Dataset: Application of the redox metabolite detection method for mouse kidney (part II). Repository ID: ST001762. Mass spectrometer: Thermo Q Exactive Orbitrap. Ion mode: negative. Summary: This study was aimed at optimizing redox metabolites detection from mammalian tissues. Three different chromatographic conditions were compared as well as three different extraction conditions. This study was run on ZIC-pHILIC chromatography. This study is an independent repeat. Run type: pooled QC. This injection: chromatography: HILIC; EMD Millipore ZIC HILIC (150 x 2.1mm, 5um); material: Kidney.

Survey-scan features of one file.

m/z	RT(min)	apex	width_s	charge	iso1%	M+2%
230.962	7.23	1.7e5	19	-	-	-
170.046	7.23	1.5e5	25	-	-	-
224.003	7.23	1.3e5	4	-	-	-
186.041	7.23	1.2e5	21	-	-	-
215.092	7.23	9.5e4	28	-	-	-
301.068	7.23	8.9e4	18	-	-	-
87.129	7.23	8.1e4	13	-	-	-
172.958	7.25	4.6e5	49	-	-	-
455.097	7.25	2.6e5	16	-	-	-
223.507	7.25	2.2e5	10	-	-	-
283.088	7.25	1.9e5	18	-	-	-
198.994	7.25	1.2e5	22	-	-	-
232.925	7.25	1.2e5	6	-	-	-
227.045	7.27	1.2e5	10	-	-	-
279.036	7.27	1.4e5	15	-	-	-
138.941	7.27	1.1e5	92	-	-	-
87.131	7.27	9.7e4	16	-	-	-
807.138	7.27	9.4e4	13	-	-	-
111.020	7.27	8.4e4	19	-	-	-
293.702	7.29	7.1e5	13	-	-	-
883.125	7.30	4.0e5	16	1	29	19
437.087	7.30	3.0e5	15	1	20	-
179.056	7.30	2.3e5	18	-	-	-
90.971	7.30	2.2e5	104	-	-	-
341.975	7.30	1.5e5	18	-	-	-
381.031	7.30	1.5e5	31	1	6	-
304.981	7.30	1.4e5	15	-	-	-
300.039	7.30	1.3e5	43	-	-	-
208.993	7.30	1.2e5	16	-	-	-
218.035	7.30	1.1e5	10	-	-	-
194.989	7.30	1.1e5	12	-	-	-
134.047	7.30	1.0e5	15	-	-	-
149.097	7.30	9.1e4	59	-	-	-
122.991	7.30	8.6e4	31	-	-	-
130.014	7.32	9.4e5	9	-	-	-
297.046	7.32	5.6e5	22	-	-	-
219.032	7.32	4.4e5	13	-	-	-
294.036	7.32	2.8e5	10	3	48	-
195.571	7.32	2.6e5	16	-	-	-
254.698	7.32	2.4e5	15	-	-	-
305.032	7.32	1.6e5	10	-	-	-
151.996	7.32	1.2e5	7	-	-	-
127.999	7.32	1.2e5	53	-	-	-
194.082	7.32	1.1e5	47	-	-	-
137.967	7.32	9.9e4	80	-	-	-
393.154	7.35	2.7e5	15	-	-	-
218.031	7.35	1.8e5	49	-	-	-
292.544	7.35	1.6e5	13	-	-	-
342.561	7.35	1.1e5	10	-	-	-
458.902	7.35	1.1e5	40	-	-	-
442.557	7.35	1.0e5	12	-	-	-
373.529	7.35	9.7e4	9	-	-	-
346.056	7.35	8.3e4	24	-	-	-
127.004	7.35	8.3e4	25	-	-	-
410.564	7.35	7.9e4	12	-	-	-
398.058	7.37	1.8e5	24	-	-	-
80.965	7.37	1.7e5	127	-	-	-
357.069	7.37	1.6e5	12	-	-	-
432.084	7.37	1.2e5	4	2	35	-
150.564	7.37	9.4e4	13	-	-	-
297.883	7.37	9.1e4	32	-	-	-
149.045	7.40	1.9e5	16	-	-	-
120.070	7.40	1.6e5	18	-	-	-
118.014	7.40	1.2e5	36	-	-	-
230.986	7.40	9.9e4	4	-	-	-
372.971	7.40	8.7e4	34	-	-	-
302.136	7.42	4.4e5	19	1	15	-
586.096	7.42	2.8e5	12	1	21	3
103.999	7.42	2.3e5	205	-	-	-
364.052	7.42	1.6e5	21	-	-	-
277.527	7.42	1.1e5	13	2	33	-
184.961	7.42	9.8e4	42	-	-	-
265.073	7.42	9.7e4	12	-	-	-
275.002	7.42	7.9e4	19	-	-	-
394.057	7.45	3.7e5	40	-	-	-
88.040	7.45	3.0e5	19	-	-	-
330.047	7.45	2.5e5	25	-	-	-
131.046	7.45	2.5e5	18	-	-	-
323.101	7.45	1.2e5	13	-	-	-
204.030	7.45	1.2e5	13	-	-	-
576.051	7.45	1.0e5	12	1	28	-
233.030	7.47	1.5e5	17	-	-	-
151.061	7.50	8.3e5	18	-	-	-
283.068	7.50	6.9e5	17	1	11	-
162.041	7.50	4.7e5	36	-	-	-
382.063	7.50	3.5e5	19	1	19	-
151.996	7.50	2.9e5	10	-	-	-
187.109	7.50	2.7e5	16	-	-	-
202.049	7.50	2.3e5	18	-	-	-
386.034	7.50	1.0e5	18	-	-	-
196.028	7.50	9.6e4	27	-	-	-
132.030	7.50	9.1e4	21	-	-	-
393.092	7.50	7.9e4	11	-	-	-
190.094	7.52	4.1e5	18	-	-	-
261.061	7.52	3.9e5	37	1	14	-
401.057	7.52	1.7e5	40	-	-	-
194.991	7.52	1.2e5	15	-	-	-
141.092	7.52	1.2e5	22	-	-	-
177.033	7.52	1.1e5	15	-	-	-
159.066	7.52	1.1e5	13	-	-	-
289.104	7.52	1.1e5	10	-	-	-
242.041	7.52	8.5e4	16	-	-	-
156.943	7.52	8.1e4	19	-	-	-
91.022	7.55	9.2e5	16	-	-	-
153.992	7.55	2.8e5	22	-	-	-
185.082	7.55	1.5e5	25	-	-	-
339.835	7.55	1.3e5	11	-	-	-
172.025	7.55	1.3e5	27	-	-	-
259.046	7.55	1.1e5	18	-	-	-
78.919	7.57	2.7e5	9	-	-	-
169.850	7.57	1.9e5	9	-	-	-
341.833	7.57	1.8e5	12	-	-	-
325.998	7.57	1.7e5	18	1	18	-
252.935	7.57	1.6e5	14	-	-	-
271.960	7.57	1.2e5	9	-	-	-
167.852	7.57	9.9e4	12	-	-	-
254.933	7.60	2.0e5	9	-	-	-
191.989	7.60	1.0e5	12	-	-	-
417.976	7.60	7.9e4	12	-	-	-
80.917	7.62	3.6e5	18	-	-	-
140.919	7.62	1.4e5	19	-	-	-
302.007	7.62	9.7e4	12	-	-	-
142.917	7.62	9.5e4	21	-	-	-
189.052	7.62	9.3e4	18	-	-	-
116.983	7.62	8.0e4	10	-	-	-
88.004	7.65	8.3e5	27	-	-	-
375.016	7.65	7.9e5	30	-	-	-
257.981	7.65	2.9e5	7	1	16	13
133.014	7.65	2.8e5	84	-	-	-
403.061	7.65	1.8e5	16	-	-	-
295.885	7.65	1.8e5	9	-	-	-
269.962	7.65	8.5e4	17	-	-	-
395.994	7.67	4.1e5	19	1	13	-
125.900	7.67	1.6e5	7	-	-	-
377.034	7.67	1.3e5	10	-	-	-
217.119	7.67	1.1e5	15	-	-	-
178.815	7.67	1.0e5	15	-	-	-
131.035	7.67	9.8e4	28	-	-	-
144.992	7.67	9.3e4	13	-	-	-
170.028	7.67	9.2e4	30	-	-	-
297.883	7.67	8.7e4	13	-	-	-
86.025	7.67	8.3e4	19	-	-	-
300.009	7.67	7.9e4	14	-	-	-
249.034	7.70	2.0e5	25	-	-	-
287.052	7.70	1.8e5	15	-	-	-
359.024	7.70	1.4e5	9	1	22	-
213.982	7.70	1.2e5	34	-	-	-
246.109	7.70	8.9e4	16	-	-	-
123.902	7.72	4.1e5	65	-	-	-
277.086	7.72	3.2e5	13	-	-	-
175.061	7.72	1.9e5	18	-	-	-
362.987	7.72	9.9e4	12	-	-	-
359.048	7.74	4.3e5	20	1	13	-
163.017	7.74	2.7e5	6	-	-	-
256.059	7.74	2.6e5	11	1	3	-
266.998	7.74	2.4e5	18	-	-	-
159.077	7.74	2.1e5	10	-	-	-
193.072	7.74	1.9e5	22	-	-	-
240.051	7.74	1.1e5	9	-	-	-
182.988	7.74	9.5e4	10	-	-	-
332.146	7.74	9.4e4	6	-	-	-
344.977	7.74	8.4e4	13	-	-	-
155.071	7.74	8.1e4	34	-	-	-
349.039	7.77	7.6e5	13	1	12	-
265.011	7.77	2.8e5	24	-	-	-
141.067	7.77	2.6e5	15	-	-	-
185.007	7.77	2.1e5	16	-	-	-
247.994	7.77	2.0e5	8	-	-	-
186.502	7.77	1.4e5	21	-	-	-
354.068	7.77	1.4e5	19	-	-	-
366.061	7.77	1.1e5	16	-	-	-
315.033	7.77	1.1e5	9	-	-	-
111.020	7.77	1.1e5	12	-	-	-
560.028	7.77	9.9e4	8	-	-	-
341.037	7.77	8.1e4	4	-	-	-
373.063	7.79	3.2e5	26	1	5	-
376.008	7.79	4.9e5	28	1	21	-
163.032	7.79	3.0e5	18	-	-	-
141.017	7.79	1.0e5	18	-	-	-
250.038	7.79	9.0e4	9	-	-	-
362.041	7.79	8.7e4	22	-	-	-
94.925	7.79	8.6e4	6	-	-	-
168.024	7.82	4.2e5	16	-	-	-
163.017	7.82	3.4e5	7	-	-	-
134.865	7.82	3.3e5	31	-	-	-
115.004	7.82	3.1e5	30	-	-	-
116.035	7.82	1.8e5	19	-	-	-
285.017	7.82	1.4e5	23	-	-	-
222.980	7.82	1.2e5	13	-	-	-
135.045	7.82	1.1e5	39	-	-	-
365.013	7.82	1.1e5	6	-	-	-
157.051	7.82	9.1e4	55	-	-	-
258.056	7.82	9.1e4	13	-	-	-
221.182	7.82	8.2e4	10	-	-	-
369.099	7.84	7.1e5	15	-	-	-
400.110	7.84	1.4e5	18	-	-	-
220.983	7.84	4.3e5	12	-	-	-
384.115	7.84	3.5e5	18	-	-	-
488.162	7.84	1.5e5	7	-	-	-
288.145	7.84	1.4e5	13	-	-	-
262.129	7.84	1.1e5	12	-	-	-
250.153	7.84	8.7e4	4	-	-	-
239.201	7.84	8.4e4	4	-	-	-
185.118	7.84	8.2e4	9	-	-	-
370.102	7.87	1.0e5	14	-	-	-
227.015	7.87	9.5e4	6	-	-	-
242.114	7.87	8.7e4	6	-	-	-
324.130	7.89	4.8e5	10	-	-	-
337.058	7.89	3.0e5	15	-	-	-
197.808	7.89	2.9e5	20	-	-	-
197.078	7.89	1.9e5	7	-	-	-
369.013	7.89	1.6e5	17	-	-	-
92.928	7.89	1.6e5	19	-	-	-
325.041	7.89	1.5e5	17	-	-	-
160.991	7.89	1.5e5	9	-	-	-
535.117	7.89	1.5e5	8	1	10	-
135.022	7.89	1.3e5	7	-	-	-
336.062	7.89	9.4e4	9	-	-	-
299.062	7.92	5.5e5	13	-	-	-
201.052	7.92	3.7e5	15	-	-	-
160.098	7.92	3.2e5	16	-	-	-
303.058	7.92	3.1e5	11	-	-	-
272.054	7.92	1.5e5	4	-	-	-
377.059	7.92	1.2e5	13	-	-	-
351.074	7.92	9.3e4	4	-	-	-
524.986	7.92	8.3e4	6	-	-	-
280.207	7.92	8.3e4	4	-	-	-
254.697	7.94	6.0e5	7	3	23	-
135.024	7.94	6.5e5	13	-	-	-
166.044	7.94	4.3e5	18	-	-	-
296.135	7.94	3.9e5	12	1	14	-
341.019	7.94	3.5e5	13	-	-	-
321.044	7.94	3.3e5	15	1	28	-
485.019	7.94	3.1e5	11	-	-	-
135.037	7.94	2.6e5	6	-	-	-
329.072	7.94	2.1e5	11	-	-	-
169.087	7.94	1.7e5	7	-	-	-
158.127	7.94	1.4e5	6	-	-	-
215.033	7.94	1.2e5	9	-	-	-
244.023	7.94	9.0e4	10	-	-	-
263.058	7.94	8.8e4	6	-	-	-
99.045	7.94	8.5e4	9	-	-	-
227.129	7.94	8.5e4	4	-	-	-
642.130	7.94	8.2e4	9	-	-	-
503.004	7.96	1.7e5	12	-	-	-
478.096	7.96	7.7e5	13	-	-	-
198.072	7.96	5.7e5	16	-	-	-
403.556	7.96	5.0e5	13	2	36	-
209.989	7.96	2.1e5	34	-	-	-
90.010	7.96	1.7e5	69	-	-	-
418.995	7.96	1.5e5	4	-	-	-
250.145	7.96	1.2e5	4	-	-	-
97.973	7.96	1.0e5	6	-	-	-
245.007	7.96	1.0e5	16	-	-	-
102.028	7.96	9.4e4	7	-	-	-
254.015	7.96	8.6e4	4	-	-	-
257.114	7.96	7.9e4	4	-	-	-
135.024	7.99	8.4e5	6	-	-	-
135.035	7.99	7.0e5	16	-	-	-
153.992	7.99	2.6e5	71	-	-	-
194.985	7.99	1.7e5	7	-	-	-
117.997	7.99	1.6e5	16	-	-	-
500.078	7.99	1.5e5	13	-	-	-
301.104	7.99	1.4e5	26	-	-	-
94.925	7.99	9.6e4	10	-	-	-
272.070	7.99	9.6e4	12	-	-	-
317.032	7.99	9.2e4	4	-	-	-
239.202	7.99	8.6e4	4	-	-	-
223.134	7.99	8.5e4	4	-	-	-
465.028	7.99	7.9e4	4	-	-	-
309.063	8.01	8.8e5	15	1	18	-
363.038	8.01	3.9e5	6	-	-	-
481.023	8.01	3.7e5	13	-	-	-
808.122	8.01	3.2e5	13	-	-	-
195.811	8.01	2.7e5	18	-	-	-
114.476	8.01	2.3e5	13	-	-	-
354.947	8.01	2.1e5	17	-	-	-
479.099	8.01	2.0e5	10	-	-	-
228.951	8.01	1.9e5	16	-	-	-
396.961	8.01	1.8e5	7	-	-	-
339.976	8.01	1.7e5	16	-	-	-
187.965	8.01	1.6e5	6	-	-	-
74.962	8.01	1.5e5	21	-	-	-
287.124	8.01	1.5e5	10	-	-	-
213.981	8.01	1.5e5	26	-	-	-
213.186	8.01	1.3e5	56	-	-	-
365.053	8.01	1.2e5	4	-	-	-
244.023	8.01	9.6e4	9	-	-	-
223.028	8.01	9.6e4	6	-	-	-
332.125	8.01	9.5e4	13	-	-	-
246.057	8.01	9.2e4	4	-	-	-
263.058	8.01	8.6e4	4	-	-	-
210.983	8.04	9.3e5	31	-	-	-
173.093	8.04	7.8e5	18	-	-	-
74.007	8.04	7.8e5	19	-	-	-
313.023	8.04	7.5e5	10	-	-	-
117.019	8.04	6.4e5	87	-	-	-
319.990	8.04	5.9e5	17	-	-	-
138.968	8.04	5.0e5	16	-	-	-
226.000	8.04	4.7e5	4	-	-	-
132.868	8.04	4.2e5	37	-	-	-
245.114	8.04	4.0e5	13	-	-	-
293.049	8.04	3.3e5	10	-	-	-
297.047	8.04	3.2e5	22	-	-	-
157.012	8.04	3.2e5	22	-	-	-
220.119	8.04	3.1e5	8	-	-	-
345.068	8.04	2.7e5	5	-	-	-
108.004	8.04	2.5e5	18	-	-	-
155.993	8.04	2.2e5	16	-	-	-
308.067	8.04	2.1e5	12	-	-	-
198.985	8.04	1.8e5	13	-	-	-
239.059	8.04	1.5e5	4	-	-	-
182.988	8.04	1.4e5	23	-	-	-
310.050	8.04	1.1e5	18	-	-	-
323.079	8.04	1.1e5	15	-	-	-
267.233	8.04	9.9e4	7	-	-	-
316.061	8.04	9.7e4	15	-	-	-
372.911	8.04	9.3e4	4	-	-	-
295.012	8.04	8.6e4	3	-	-	-
480.092	8.04	8.4e4	10	-	-	-
254.015	8.04	8.1e4	4	-	-	-
334.046	8.06	8.6e5	6	-	-	-
229.958	8.06	6.8e5	14	1	12	12
154.963	8.06	4.9e5	19	-	-	-
320.998	8.06	4.8e5	13	1	15	-
257.981	8.06	3.7e5	5	-	-	-
158.119	8.06	2.9e5	16	-	-	-
239.003	8.06	2.9e5	17	-	-	-
357.068	8.06	2.9e5	14	-	-	-
475.010	8.06	2.6e5	12	1	25	-
182.010	8.06	1.9e5	18	-	-	-
199.805	8.06	1.8e5	16	-	-	-
396.932	8.06	1.8e5	13	-	-	-
419.091	8.06	1.8e5	6	-	-	-
658.969	8.06	1.7e5	10	-	-	-
340.968	8.06	1.4e5	15	-	-	-
796.098	8.06	1.4e5	6	-	-	-
476.117	8.06	1.3e5	12	-	-	-
161.026	8.06	1.3e5	13	-	-	-
381.048	8.06	1.3e5	6	-	-	-
692.013	8.06	1.1e5	15	1	19	-
679.959	8.06	9.0e4	10	-	-	-
380.064	8.06	9.0e4	6	-	-	-
490.983	8.06	8.4e4	4	-	-	-
281.057	8.08	2.2e5	15	1	7	-
315.057	8.09	9.4e5	17	-	-	-
75.009	8.09	8.9e5	19	-	-	-
123.999	8.09	4.5e5	18	-	-	-
636.987	8.09	3.5e5	10	1	22	-
155.000	8.09	3.2e5	19	-	-	-
326.073	8.09	2.8e5	12	-	-	-
126.968	8.09	1.9e5	19	-	-	-
368.158	8.09	1.8e5	12	-	-	-
320.983	8.09	1.4e5	12	-	-	-
118.041	8.09	1.3e5	6	-	-	-
79.249	8.09	1.2e5	15	-	-	-
491.007	8.09	1.2e5	10	-	-	-
431.031	8.09	1.0e5	9	-	-	-
305.032	8.09	1.0e5	10	-	-	-
91.040	8.09	1.0e5	6	-	-	-
314.026	8.09	8.0e4	4	-	-	-
135.025	8.11	8.4e5	10	-	-	-
656.973	8.11	7.0e5	11	1	24	-
509.018	8.11	6.5e5	12	1	24	11
192.988	8.11	5.0e5	19	-	-	-
228.009	8.11	4.2e5	29	-	-	-
635.994	8.11	3.9e5	12	-	-	-
353.053	8.11	3.2e5	11	-	-	-
133.087	8.11	2.0e5	175	-	-	-
143.071	8.11	1.8e5	53	-	-	-
80.965	8.11	1.7e5	43	-	-	-
259.130	8.11	1.6e5	6	-	-	-
279.037	8.11	1.5e5	15	-	-	-
136.863	8.11	1.4e5	6	-	-	-
352.069	8.11	1.4e5	13	-	-	-
391.032	8.11	1.3e5	16	-	-	-
179.989	8.11	1.2e5	41	-	-	-
112.999	8.11	1.0e5	16	-	-	-
680.952	8.11	9.8e4	4	-	-	-
322.046	8.11	9.0e4	4	-	-	-
391.001	8.11	8.8e4	15	-	-	-
297.882	8.11	8.3e4	3	-	-	-
311.062	8.11	8.0e4	4	-	-	-
497.018	8.11	8.0e4	4	-	-	-
563.042	8.13	3.3e5	10	1	23	-
144.006	8.13	4.0e5	25	-	-	-
216.993	8.13	3.8e5	22	-	-	-
341.147	8.13	3.6e5	17	1	24	-
180.991	8.13	2.9e5	13	-	-	-
496.991	8.13	1.5e5	13	-	-	-
507.002	8.13	1.4e5	13	-	-	-
185.118	8.13	1.3e5	18	-	-	-
437.070	8.13	1.2e5	8	-	-	-
135.045	8.13	1.1e5	41	-	-	-
386.139	8.13	1.0e5	10	-	-	-
322.001	8.13	1.0e5	3	-	-	-
333.062	8.13	9.2e4	4	-	-	-
122.991	8.13	8.5e4	6	-	-	-
527.028	8.13	8.3e4	4	-	-	-
332.146	8.13	8.1e4	15	-	-	-
